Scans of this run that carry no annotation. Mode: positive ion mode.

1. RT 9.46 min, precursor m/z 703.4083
107.0457:5 184.0707:11 194.9978:6 235.1264:7 242.1512:5 243.0852:4 453.2069:11 483.2398:4 491.2601:34 492.2707:9 493.2793:5 622.0388:5 703.4057:100

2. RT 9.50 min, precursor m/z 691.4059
91.0485:6 125.0067:6 153.0920:5 155.1124:9 184.0733:18 205.0592:5 301.1059:6 330.1723:6 337.2803:5 413.1731:15 519.2921:24 520.2927:9 539.9993:16 550.2165:5 556.2401:5 565.2437:8 576.5049:7 587.2319:5 602.0222:7 622.0339:8 656.2698:12 657.2896:6 691.4012:100

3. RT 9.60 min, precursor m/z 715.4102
91.0567:2 99.0807:2 175.0292:3 177.0547:2 185.0095:3 207.1326:2 233.1908:2 243.0841:3 247.1320:4 335.2261:2 465.2116:15 466.2102:3 490.3434:2 491.1821:2 491.2581:20 492.2725:4 493.2660:3 553.3595:3 715.4050:100

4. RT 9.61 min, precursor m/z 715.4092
119.0867:1 123.1198:1 127.0384:2 159.1160:1 184.0703:1 205.1980:1 207.1397:2 236.9992:1 243.0859:1 247.1286:5 281.0957:2 285.1611:1 307.2267:3 308.2309:1 465.2108:9 466.2255:3 469.2654:1 491.2582:21 492.2590:7 493.2648:2 553.3392:2 715.4031:100

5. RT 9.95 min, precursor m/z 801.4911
243.1763:20 307.2256:18 333.2197:26 336.2620:17 465.1795:24 491.2634:100 492.2583:20 493.2715:29 551.2762:23 623.4245:20 644.0299:18

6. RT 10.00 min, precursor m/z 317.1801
110.9744:6 123.0099:8 124.9916:7 128.9869:8 146.0302:6 146.9949:10 151.0134:6 165.0079:7 170.0107:6 185.0491:11 187.0768:8 189.0464:12 203.0574:7 217.0732:6 223.1191:7 227.0980:13 245.1077:30 261.1097:8 264.0989:6 279.1306:8 291.1211:9 297.1378:6 317.1787:100

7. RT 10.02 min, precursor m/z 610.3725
179.9837:11 242.0665:13 243.0648:18 255.0664:18 261.0528:13 263.0729:14 264.0775:15 269.0870:12 274.0616:16 275.0690:16 276.0790:11 278.0924:16 281.0851:12 282.1056:18 284.1190:14 287.0705:12 289.0901:17 295.0954:13 303.1010:32 315.1038:12 317.1218:12 317.1811:15 328.1123:33 330.1291:76 331.1346:23 332.1443:100 333.1491:74 334.1582:15

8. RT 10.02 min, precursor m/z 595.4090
317.1078:1 317.1779:100 318.1816:20 319.1857:3 335.1889:54 336.1933:9 337.1880:2 358.2051:4

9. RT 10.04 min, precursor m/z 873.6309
138.0658:2 317.1777:100 318.1819:15 319.1717:3 335.1898:51 335.2556:1 336.1929:14 337.1940:2 358.1736:2 358.2033:3 359.2002:2 365.1558:1

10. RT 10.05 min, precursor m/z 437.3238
107.0844:4 123.1189:8 125.0279:5 153.9909:5 155.0106:8 193.0800:4 211.8899:6 223.0996:9 230.0678:6 237.0155:4 245.1019:6 317.1338:4 317.1768:100 317.2430:4 318.1777:18 321.1705:9 335.1894:47 336.1918:7 358.2011:5 359.2065:5

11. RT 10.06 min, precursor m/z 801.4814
87.0423:2 223.0652:1 225.0449:1 243.0782:2 279.0797:1 293.2175:1 307.2267:2 317.1809:1 333.1454:1 333.2024:7 335.2500:1 367.1771:1 491.1945:1 491.2614:20 492.2619:7 551.2786:7 552.2846:4 623.4180:1 640.4084:1 801.4758:100

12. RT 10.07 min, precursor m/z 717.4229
137.0947:6 151.0175:5 184.0708:11 195.1020:6 211.0615:6 238.0329:6 317.1771:19 332.1523:9 335.1851:6 336.1905:6 417.1075:6 438.1331:6 439.1981:12 440.1928:7 478.3304:6 519.2912:16 520.2881:8 717.4179:100

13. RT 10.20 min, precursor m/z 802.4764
139.1101:7 149.0960:5 184.0731:9 187.1063:4 189.0059:5 263.1259:5 275.1965:5 291.1913:5 307.2157:5 333.1991:6 453.2145:4 491.2705:27 492.1947:5 492.2597:7 525.2520:4 551.2913:9 552.2821:4 553.2897:4 703.3980:7 802.4792:100

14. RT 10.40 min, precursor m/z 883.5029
210.0914:4 433.0861:3 627.2635:9 628.2707:4 659.3613:4 721.4490:5 883.4969:100

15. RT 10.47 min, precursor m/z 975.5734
143.0887:5 353.2618:4 644.0048:10 681.3530:9 697.3451:5 975.5668:100

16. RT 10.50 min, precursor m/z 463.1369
167.0544:9 168.0610:3 168.9833:2 169.0298:2 184.9503:15 186.9490:3 202.9571:2 207.0307:8 223.0626:45 224.0641:7 225.0421:100 226.0402:14 227.0371:9 228.0178:3 265.0172:4 266.9973:9 281.0493:23 282.0534:2 283.0295:17 285.0123:13 297.0840:2 299.0607:92 300.0609:21 301.0668:10 302.0580:2 313.2721:2 331.2161:4 355.0695:6

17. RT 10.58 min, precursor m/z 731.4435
184.0742:21 195.1405:6 235.1281:5 301.2087:4 313.2133:5 453.2055:21 463.0499:4 468.3708:4 519.2916:20 622.0208:5 731.4326:100

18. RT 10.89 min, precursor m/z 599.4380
123.0821:3 131.0870:3 133.1034:2 145.1026:2 151.0756:2 157.0968:3 159.1125:2 165.0919:3 173.1299:2 187.1458:2 197.1278:3 199.1505:2 207.1360:2 209.1339:2 210.1379:2 221.1355:2 233.1505:3 241.1594:2 255.1762:2 265.1943:2 312.3192:2 319.1931:25 320.1953:7 337.2047:100 338.2099:16 339.2094:4 355.2175:9 360.2189:3

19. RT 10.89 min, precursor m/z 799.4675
111.0951:5 184.0747:26 211.0970:5 230.9915:5 267.1236:6 307.2240:7 315.1214:5 325.1193:7 331.1855:10 336.1603:5 339.2194:7 441.2773:6 442.2879:5 469.2780:8 491.2652:29 492.2760:13 493.2808:6 549.2709:8 551.2770:7 799.4611:100

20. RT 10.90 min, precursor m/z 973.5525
222.0407:3 295.2184:3 331.0740:3 334.1593:6 335.1597:6 336.1749:14 337.1725:11 354.1844:5 355.1923:4 366.1914:3 379.2796:3 410.2107:5 412.1548:3 545.3676:3 660.3667:5 681.3372:7 691.3497:3 695.3188:5 969.5788:11 970.5952:5 971.5897:4 973.5475:100

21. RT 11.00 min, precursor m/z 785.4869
95.0866:3 125.0002:4 149.1020:2 173.0342:2 184.0733:100 185.0771:13 201.1110:2 261.2335:3 275.1970:7 277.2143:2 290.1673:2 331.2307:3 491.2643:21 492.2615:5 507.2555:10 519.3008:5 520.2942:3 535.2898:6 609.4474:5 627.4430:2 785.4784:98

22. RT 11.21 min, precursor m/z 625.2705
290.9285:1 331.9518:2 351.9622:2 393.9710:5 413.9748:3 415.9730:2 455.9862:3 457.9904:1 475.9914:4 477.9904:6 478.9860:1 540.0048:16 541.0089:4 558.0179:4 622.0287:100 623.0322:31

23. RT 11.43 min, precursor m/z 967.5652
113.0010:5 659.3506:10 784.4698:6 967.5613:100

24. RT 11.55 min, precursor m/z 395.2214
116.9720:14 116.9851:12 130.9992:16 136.9904:11 143.0029:19 145.0144:13 148.9615:36 157.0159:17 158.9930:26 167.0358:12 169.0306:10 170.9951:13 172.9870:12 173.0109:34 174.9894:100 176.9894:30 181.0563:18 185.0124:34 187.0103:11 189.0051:50 191.0014:13 195.0630:12 198.9985:15 199.0245:23 203.0209:12 209.0814:22 217.0376:10 313.1714:13

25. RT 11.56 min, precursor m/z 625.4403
289.9421:1 331.9531:3 351.9613:1 393.9708:3 413.9756:2 415.9744:2 455.9849:3 475.9949:4 477.9904:6 478.9892:2 540.0063:13 541.0073:4 558.0176:4 559.0236:2 622.0290:100 623.0322:36

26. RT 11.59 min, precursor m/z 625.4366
269.9359:1 287.9462:1 289.9426:1 331.9532:1 351.9572:1 373.9627:1 393.9699:3 413.9780:3 415.9753:2 455.9857:3 457.9796:1 475.9909:4 477.9874:6 478.9847:2 540.0051:14 541.0090:4 558.0167:5 559.0219:1 622.0290:100 623.0319:35

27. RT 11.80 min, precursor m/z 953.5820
697.3344:11 953.5755:100

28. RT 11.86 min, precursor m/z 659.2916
211.0942:3 215.0372:3 221.1279:3 224.0900:3 235.0725:3 269.0801:6 270.0892:5 283.1060:3 334.1605:5 336.1797:10 337.1592:3 351.2102:3 355.1867:4 368.1685:5 391.1676:3 399.2445:3 439.2006:3 551.2628:3 571.2388:3 657.4670:10 659.2864:100

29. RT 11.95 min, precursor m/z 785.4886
81.0359:1 165.1149:4 184.0731:100 185.0741:7 243.0768:2 253.1400:2 291.1904:2 313.2746:5 317.1796:2 317.2129:3 318.1855:2 335.1921:2 446.1601:1 461.2382:1 491.2624:20 492.2580:6 493.2850:2 535.2865:9 536.2916:3 783.4334:2 783.4809:2 785.4800:66

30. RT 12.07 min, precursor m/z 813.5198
97.0291:1 184.0723:8 184.9547:1 186.9477:1 211.0436:1 235.0821:1 261.2179:1 317.2079:1 335.2600:3 341.3115:1 431.6843:1 444.2481:1 519.1556:1 519.2964:13 520.2962:5 521.2794:1 535.2259:1 535.2866:13 536.2925:3 537.2877:1 648.1919:1 652.4484:1 811.5414:1 813.5109:100

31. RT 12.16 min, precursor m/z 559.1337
207.0296:2 208.0332:2 209.0268:1 223.0609:4 223.1053:1 224.0661:3 225.0417:8 226.0338:2 226.0712:1 227.0378:5 268.9954:2 281.0502:2 283.0435:2 285.0060:2 286.0082:3 287.0052:4 299.0599:5 300.0580:5 301.0591:4 302.0604:2 303.0554:1 355.0717:1 356.0742:3 357.0708:6 358.0612:3 359.0703:1 373.0948:3 559.1306:100

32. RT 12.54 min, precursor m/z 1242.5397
193.0862:2 621.2710:100 622.2722:45 623.2751:14 624.2800:3 643.2472:3 676.1828:2

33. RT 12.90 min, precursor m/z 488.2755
85.0304:5 101.0226:8 132.0876:5 140.9910:6 189.0063:6 200.0451:5 205.0274:7 219.0498:5 261.0259:5 317.1771:100 318.1814:19 335.1922:48 335.2548:10 336.1896:18 336.2447:5 339.1868:7 358.2012:7 488.2768:8

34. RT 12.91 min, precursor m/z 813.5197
87.0447:1 184.0724:27 185.0729:2 317.1761:2 317.2074:2 335.2077:2 335.2616:3 519.2949:19 520.3065:3 535.2863:10 536.2974:3 622.0311:2 810.5315:3 811.5010:2 813.5127:100

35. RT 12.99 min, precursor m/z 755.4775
165.0531:3 184.0730:100 199.0988:3 259.2050:3 307.1485:3 344.2951:3 381.1357:4 469.2854:3 491.2583:16 505.2671:4 752.5338:3 755.4743:63

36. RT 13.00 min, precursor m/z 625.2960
245.9358:1 269.9387:1 289.9443:1 331.9539:3 333.9481:1 351.9601:2 393.9707:4 413.9733:2 415.9699:2 455.9872:3 475.9934:4 477.9893:7 478.9906:1 540.0063:15 541.0078:4 545.2548:9 546.2573:4 558.0145:5 559.0197:1 573.2501:3 605.2753:5 606.2772:2 622.0291:100 623.0316:31 623.2861:4

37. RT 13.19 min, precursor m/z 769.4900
121.0269:6 122.0672:6 137.0612:5 184.0718:19 195.0019:8 203.1314:6 215.1786:5 228.1294:6 230.8920:7 243.0848:7 305.2105:5 437.1868:6 466.2898:9 489.2280:9 491.2570:12 519.2800:5 599.4247:6 767.4631:56 769.4883:100

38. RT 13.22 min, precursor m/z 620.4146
125.9887:3 168.0020:3 248.9834:3 269.9350:5 287.9480:4 289.9434:6 290.9255:3 291.9363:3 311.9467:3 331.9518:7 333.9470:4 351.9595:6 353.9578:4 373.9628:3 393.9706:19 395.9670:3 413.9754:14 415.9717:13 455.9873:19 457.9838:6 475.9933:20 477.9886:34 478.9819:3 540.0068:100 541.0091:10 558.0182:31 559.0153:4 620.4100:3

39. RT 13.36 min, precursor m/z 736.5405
135.1172:4 183.1158:3 184.0746:4 253.1073:3 309.2545:3 574.4763:3 736.5341:100

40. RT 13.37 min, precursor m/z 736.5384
93.0681:1 134.9837:1 149.1364:1 157.1015:1 184.0732:2 342.2799:1 363.1946:1 480.2649:1 482.3068:1 483.3103:1 556.4751:1 566.5623:2 622.0201:1 699.3636:1 736.5359:100

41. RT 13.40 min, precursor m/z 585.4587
95.0862:19 109.1017:14 121.1032:19 123.1157:18 131.0845:13 133.1018:17 135.1151:24 145.1009:14 147.1159:18 149.1344:23 159.1176:24 161.1323:19 171.1156:21 173.1324:23 175.1479:13 187.1485:17 213.1633:22 215.1795:30 229.1981:13 231.1746:14 233.1925:14 259.2044:14 261.2202:17 307.2301:17 335.2586:17 558.0162:19 568.4542:13 585.4565:100

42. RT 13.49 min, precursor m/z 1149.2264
97.0278:7 109.0999:9 215.1806:11 233.1899:9 307.2259:49 308.2279:12 333.1438:8 335.1534:19 335.2554:30 336.2603:8 337.1476:7 381.1581:13 382.1588:7 407.1732:7 469.2794:100 470.2820:32 471.2849:7 497.3110:29 498.3169:8 543.2040:8 567.4420:7 769.4874:7 775.9692:6 776.9670:7 803.4278:40 804.4178:18 805.4202:30 806.4392:7

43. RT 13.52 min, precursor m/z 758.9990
121.1026:4 124.9976:6 147.1202:3 174.9891:3 181.0815:3 184.0267:3 184.0724:100 185.0772:6 187.1467:3 201.1652:2 231.0164:3 233.2218:5 245.2240:3 247.0481:2 253.1435:2 262.2510:33 263.2562:6 264.2653:3 291.2346:3 304.1300:2 307.1201:3 335.2603:4 336.1292:3 355.2201:2 469.2707:4 516.4728:6 517.4797:4 534.4910:11

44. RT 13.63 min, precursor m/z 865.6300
189.0078:4 253.2759:5 264.2699:59 265.2753:16 282.2782:10 283.2801:6 322.9140:4 504.5113:6 505.5183:6 520.5076:15 521.5246:10 865.6239:100

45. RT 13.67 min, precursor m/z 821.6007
184.0693:12 207.0974:5 237.1065:4 821.5952:100

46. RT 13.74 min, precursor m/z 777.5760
86.0984:4 184.0719:11 223.0591:6 342.2698:7 344.2901:4 775.4807:5 777.5744:100

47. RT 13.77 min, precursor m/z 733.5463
109.0686:4 134.9797:5 151.1055:5 184.0731:26 185.0789:10 207.1506:5 342.2937:4 362.2225:4 429.2323:4 623.4164:5 731.4879:5 731.5430:6 733.5396:100

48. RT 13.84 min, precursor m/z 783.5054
86.0939:1 93.0691:1 123.0366:1 125.0010:2 146.9797:2 184.0727:100 185.0756:4 186.0809:1 217.1528:1 301.2195:1 339.2928:1 505.2810:5 506.2716:1 519.2941:6 521.2938:1 597.4111:1 615.4587:1 781.4668:1 783.5012:22

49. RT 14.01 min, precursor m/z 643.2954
98.0640:4 114.0737:4 161.1019:4 175.1293:4 243.0660:4 293.2161:4 294.1252:4 331.2126:4 361.2381:4 583.8826:4 643.2904:100

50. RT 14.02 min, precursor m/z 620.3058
331.9537:4 351.9605:3 393.9709:7 413.9770:5 415.9732:4 455.9860:7 457.9802:3 459.2179:5 460.2246:6 461.2323:10 462.2359:3 473.2339:3 475.9947:8 477.9892:14 487.2486:2 505.2218:3 533.2571:7 540.0066:43 541.0090:3 547.2695:2 558.0166:13 561.2855:100 562.2892:37 563.2916:5 575.2659:4 589.2790:4 593.2764:15 594.2811:4

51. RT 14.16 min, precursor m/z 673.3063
184.0736:100 207.0335:4 251.1668:4 335.1803:5 335.2216:4 338.3393:5 509.2000:4 527.1167:5 527.1990:8 528.2048:4 537.2234:4 542.2344:10 543.2357:8 599.2603:5 641.2888:6 642.2898:17 643.2878:15 671.3693:5 671.4521:9 671.4877:11 673.2969:77

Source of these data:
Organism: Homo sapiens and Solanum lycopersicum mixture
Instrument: maXis
This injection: material: mixture of human serum (NIST SRM 1950), human fecal extracts and tomato seedling extract; extract: 70/30 methanol/water, SPE Oasis HLB; serum percent: 50
Title: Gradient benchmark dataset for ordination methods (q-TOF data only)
